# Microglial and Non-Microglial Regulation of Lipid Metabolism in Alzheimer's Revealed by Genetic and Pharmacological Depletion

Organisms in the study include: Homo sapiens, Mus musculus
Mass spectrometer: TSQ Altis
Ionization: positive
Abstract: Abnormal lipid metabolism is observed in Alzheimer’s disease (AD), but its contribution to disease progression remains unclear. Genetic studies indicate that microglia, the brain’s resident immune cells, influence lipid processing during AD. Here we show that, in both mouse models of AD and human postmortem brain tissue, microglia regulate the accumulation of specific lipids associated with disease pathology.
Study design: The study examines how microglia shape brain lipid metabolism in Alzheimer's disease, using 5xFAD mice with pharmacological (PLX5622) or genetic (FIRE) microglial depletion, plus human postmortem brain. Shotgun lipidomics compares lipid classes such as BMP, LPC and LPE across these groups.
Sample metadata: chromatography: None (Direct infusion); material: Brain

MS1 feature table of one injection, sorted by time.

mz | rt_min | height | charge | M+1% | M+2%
709.5 | 5.74 | 3.3e5 | - | - | -
603.1 | 5.75 | 3.5e5 | - | - | -
667.3 | 5.75 | 3.4e5 | - | - | -
689.5 | 5.75 | 3.1e5 | - | - | -
856.7 | 5.75 | 3.0e5 | - | - | -
910.1 | 5.75 | 2.8e5 | - | - | -
636.0 | 5.76 | 4.1e5 | - | - | -
941.2 | 5.76 | 3.6e5 | - | - | -
942.6 | 5.76 | 3.4e5 | - | - | -
940.6 | 5.76 | 3.3e5 | - | - | -
677.7 | 5.76 | 2.9e5 | - | - | -
690.8 | 5.76 | 2.8e5 | - | - | -
880.2 | 5.76 | 2.8e5 | - | - | -
896.0 | 5.76 | 2.8e5 | - | - | -
709.4 | 5.78 | 4.0e5 | - | - | -
751.5 | 5.79 | 6.6e5 | - | - | -
833.6 | 5.79 | 6.3e5 | - | - | -
870.6 | 5.79 | 2.9e5 | - | - | -
857.5 | 5.79 | 2.8e5 | - | - | -
909.6 | 5.80 | 3.7e5 | - | - | -
854.7 | 5.82 | 4.5e5 | - | - | -
647.1 | 5.82 | 4.4e5 | - | - | -
630.2 | 5.82 | 3.5e5 | - | - | -
915.6 | 5.82 | 3.3e5 | - | - | -
837.5 | 5.83 | 9.2e5 | - | - | -
684.4 | 5.83 | 6.9e5 | - | - | -
962.4 | 5.83 | 3.7e5 | 1 | 52 | -
675.6 | 5.83 | 3.4e5 | - | - | -
928.0 | 5.83 | 2.9e5 | - | - | -
964.6 | 5.85 | 3.9e5 | - | - | -
913.6 | 5.85 | 3.1e5 | - | - | -
943.6 | 5.86 | 6.2e5 | - | - | -
628.3 | 5.86 | 4.1e5 | - | - | -
827.7 | 5.86 | 3.5e5 | - | - | -
720.4 | 5.87 | 4.3e5 | - | - | -
685.6 | 5.87 | 4.2e5 | - | - | -
663.4 | 5.87 | 4.1e5 | - | - | -
891.1 | 5.87 | 3.5e5 | - | - | -
778.6 | 5.89 | 4.8e5 | - | - | -
733.4 | 5.89 | 3.8e5 | - | - | -
718.0 | 5.89 | 2.8e5 | - | - | -
914.5 | 5.90 | 3.2e5 | - | - | -
951.4 | 5.90 | 3.0e5 | - | - | -
943.0 | 5.90 | 2.9e5 | - | - | -
644.5 | 5.90 | 2.9e5 | - | - | -
949.3 | 5.91 | 4.8e5 | - | - | -
645.6 | 5.91 | 3.3e5 | - | - | -
647.5 | 5.91 | 3.3e5 | - | - | -
641.7 | 5.91 | 3.3e5 | - | - | -
718.4 | 5.91 | 2.8e5 | - | - | -
858.2 | 5.93 | 2.9e5 | - | - | -
779.6 | 5.94 | 1.4e6 | - | - | -
609.2 | 5.94 | 8.4e5 | - | - | -
928.6 | 5.94 | 3.7e5 | - | - | -
745.0 | 5.94 | 3.6e5 | - | - | -
990.7 | 5.94 | 3.4e5 | - | - | -
938.1 | 5.94 | 3.0e5 | - | - | -
859.2 | 5.94 | 2.8e5 | - | - | -
642.8 | 5.94 | 2.8e5 | - | - | -
663.1 | 5.95 | 4.4e5 | - | - | -
664.6 | 5.95 | 2.9e5 | - | - | -
784.6 | 5.97 | 5.3e5 | - | - | -
634.4 | 5.97 | 2.9e5 | - | - | -
939.5 | 5.97 | 2.9e5 | - | - | -
674.1 | 5.98 | 4.4e5 | - | - | -
748.9 | 5.98 | 3.7e5 | - | - | -
834.1 | 5.98 | 3.4e5 | - | - | -
936.7 | 5.98 | 2.9e5 | - | - | -
778.5 | 5.99 | 5.1e5 | - | - | -
748.0 | 5.99 | 3.4e5 | - | - | -
675.0 | 5.99 | 3.4e5 | - | - | -
677.3 | 5.99 | 3.2e5 | - | - | -
676.0 | 5.99 | 3.0e5 | - | - | -
865.9 | 5.99 | 2.9e5 | - | - | -
917.4 | 6.01 | 4.2e5 | - | - | -
754.8 | 6.01 | 4.0e5 | - | - | -
729.0 | 6.01 | 2.9e5 | - | - | -
629.1 | 6.01 | 2.8e5 | - | - | -
878.9 | 6.01 | 2.8e5 | - | - | -
632.4 | 6.02 | 7.8e5 | - | - | -
773.7 | 6.02 | 3.1e5 | - | - | -
997.9 | 6.03 | 2.9e5 | - | - | -
996.3 | 6.03 | 2.8e5 | 1 | 90 | -
901.8 | 6.05 | 4.9e5 | - | - | -
686.7 | 6.05 | 4.1e5 | - | - | -
943.4 | 6.05 | 3.6e5 | - | - | -
746.5 | 6.06 | 5.6e5 | - | - | -
745.5 | 6.06 | 5.1e5 | - | - | -
747.6 | 6.06 | 4.9e5 | - | - | -
611.7 | 6.06 | 3.5e5 | - | - | -
731.7 | 6.06 | 3.5e5 | - | - | -
804.7 | 6.07 | 6.6e5 | - | - | -
718.8 | 6.07 | 3.1e5 | - | - | -
690.3 | 6.07 | 2.8e5 | - | - | -
687.4 | 6.09 | 4.9e5 | - | - | -
967.6 | 6.09 | 4.0e5 | - | - | -
825.8 | 6.09 | 3.3e5 | - | - | -
898.5 | 6.09 | 3.0e5 | - | - | -
645.2 | 6.10 | 3.9e5 | - | - | -
970.5 | 6.10 | 3.6e5 | - | - | -
